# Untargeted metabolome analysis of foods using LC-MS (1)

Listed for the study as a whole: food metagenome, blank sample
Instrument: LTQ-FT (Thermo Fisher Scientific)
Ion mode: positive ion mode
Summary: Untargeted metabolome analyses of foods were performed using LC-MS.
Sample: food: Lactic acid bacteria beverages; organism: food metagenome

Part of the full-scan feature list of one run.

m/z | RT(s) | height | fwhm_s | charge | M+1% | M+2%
613.685 | 353 | 3.3e3 | 41 | - | - | -
392.287 | 357 | 8.1e3 | 240 | - | - | -
249.206 | 359 | 1.1e4 | 237 | - | - | -
613.782 | 361 | 7.2e3 | 43 | - | - | -
1124.100 | 361 | 4.9e3 | 48 | - | - | -
266.232 | 361 | 4.8e3 | 220 | - | - | -
1122.341 | 364 | 3.4e3 | 40 | - | - | -
563.834 | 366 | 4.7e3 | 51 | - | - | -
839.161 | 366 | 3.5e3 | 23 | - | - | -
962.240 | 369 | 6.5e3 | 18 | - | - | -
516.970 | 372 | 5.0e3 | 87 | - | - | -
967.431 | 375 | 4.6e3 | 15 | - | - | -
437.348 | 377 | 3.0e3 | 17 | - | - | -
747.079 | 380 | 4.5e3 | 38 | - | - | -
959.664 | 380 | 3.9e3 | 22 | - | - | -
959.677 | 391 | 4.2e3 | 59 | - | - | -
748.640 | 394 | 4.7e3 | 19 | - | - | -
1124.103 | 403 | 4.1e3 | 19 | - | - | -
610.560 | 410 | 3.8e3 | 48 | - | - | -
287.221 | 412 | 6.2e3 | 239 | - | - | -
563.837 | 417 | 3.8e3 | 19 | - | - | -
325.112 | 429 | 3.1e3 | 83 | - | - | -
304.247 | 437 | 3.2e3 | 89 | - | - | -
518.463 | 439 | 3.1e3 | 20 | - | - | -
962.233 | 446 | 6.4e3 | 76 | - | - | -
1124.109 | 446 | 5.6e3 | 9 | - | - | -
422.325 | 448 | 3.6e3 | 38 | - | - | -
1120.603 | 453 | 5.0e3 | 20 | - | - | -
195.087 | 463 | 3.2e3 | 13 | - | - | -
176.013 | 466 | 3.9e3 | 33 | - | - | -
488.739 | 472 | 1.3e4 | 27 | - | - | -
448.227 | 477 | 7.0e4 | 27 | - | - | -
596.964 | 477 | 2.4e4 | 27 | 3 | 94 | -
488.489 | 477 | 1.3e4 | 23 | 2 | 54 | -
402.960 | 477 | 1.2e4 | 33 | - | - | -
358.581 | 477 | 1.1e4 | 27 | - | - | -
358.782 | 477 | 1.0e4 | 23 | - | - | -
198.185 | 477 | 8.5e3 | 237 | - | - | -
447.976 | 482 | 6.5e4 | 32 | 2 | 46 | -
488.930 | 482 | 5.9e4 | 33 | 3 | 88 | -
542.948 | 482 | 4.5e4 | 28 | 3 | 71 | -
408.215 | 482 | 1.7e4 | 28 | - | - | -
326.172 | 482 | 1.5e4 | 32 | - | - | -
448.728 | 482 | 1.2e4 | 23 | - | - | -
967.410 | 482 | 1.1e4 | 32 | - | - | -
415.962 | 482 | 1.0e4 | 19 | - | - | -
673.220 | 482 | 9.7e3 | 58 | - | - | -
443.473 | 482 | 6.4e3 | 42 | - | - | -
182.985 | 482 | 5.9e3 | 214 | - | - | -
483.719 | 482 | 4.5e3 | 32 | - | - | -
279.159 | 482 | 4.5e3 | 67 | - | - | -
434.913 | 487 | 5.3e4 | 28 | 3 | 63 | -
286.174 | 487 | 3.7e4 | 23 | - | - | -
293.761 | 487 | 2.6e4 | 23 | - | - | -
334.935 | 487 | 2.4e4 | 28 | - | - | -
732.892 | 487 | 2.3e4 | 23 | 2 | 64 | -
367.702 | 487 | 2.1e4 | 28 | - | - | -
335.185 | 487 | 1.8e4 | 23 | - | - | -
651.863 | 487 | 1.7e4 | 28 | 2 | 83 | -
964.820 | 487 | 1.6e4 | 53 | - | - | -
375.449 | 487 | 1.5e4 | 28 | - | - | -
321.933 | 487 | 1.1e4 | 28 | - | - | -
322.184 | 487 | 1.1e4 | 14 | - | - | -
560.320 | 487 | 1.0e4 | 66 | - | - | -
375.697 | 487 | 9.9e3 | 33 | - | - | -
677.021 | 487 | 9.5e3 | 45 | - | - | -
403.211 | 487 | 8.9e3 | 32 | - | - | -
563.830 | 487 | 8.3e3 | 55 | - | - | -
327.188 | 487 | 7.6e3 | 23 | - | - | -
326.687 | 491 | 7.1e4 | 33 | - | - | -
285.924 | 491 | 5.7e4 | 28 | 2 | 19 | -
380.896 | 491 | 2.2e4 | 28 | 3 | 70 | -
344.174 | 491 | 1.6e4 | 19 | - | - | -
294.422 | 491 | 1.5e4 | 28 | - | - | -
519.209 | 491 | 1.3e4 | 50 | - | - | -
458.899 | 491 | 8.7e3 | 27 | - | - | -
362.698 | 491 | 8.5e3 | 33 | - | - | -
416.210 | 491 | 7.5e3 | 33 | - | - | -
446.243 | 491 | 6.8e3 | 23 | - | - | -
102.091 | 491 | 6.4e3 | 50 | - | - | -
207.159 | 491 | 4.0e3 | 102 | - | - | -
404.546 | 496 | 1.9e4 | 32 | 3 | 72 | -
303.661 | 496 | 1.7e4 | 24 | - | - | -
350.529 | 496 | 1.7e4 | 27 | 3 | 50 | -
380.703 | 496 | 1.5e4 | 30 | - | - | -
303.912 | 496 | 1.1e4 | 19 | - | - | -
614.738 | 496 | 1.1e4 | 61 | - | - | -
750.203 | 496 | 9.9e3 | 61 | - | - | -
296.511 | 496 | 8.7e3 | 27 | - | - | -
612.647 | 496 | 8.2e3 | 40 | - | - | -
959.679 | 496 | 7.8e3 | 70 | - | - | -
380.452 | 501 | 1.7e4 | 32 | - | - | -
263.149 | 501 | 9.8e3 | 23 | - | - | -
284.484 | 506 | 1.2e4 | 26 | - | - | -
1120.601 | 506 | 8.5e3 | 45 | - | - | -
339.939 | 510 | 5.9e3 | 35 | - | - | -
847.068 | 514 | 4.7e3 | 19 | - | - | -
324.206 | 522 | 2.8e4 | 257 | - | - | -
436.341 | 522 | 6.0e3 | 37 | - | - | -
438.979 | 525 | 5.2e3 | 25 | - | - | -
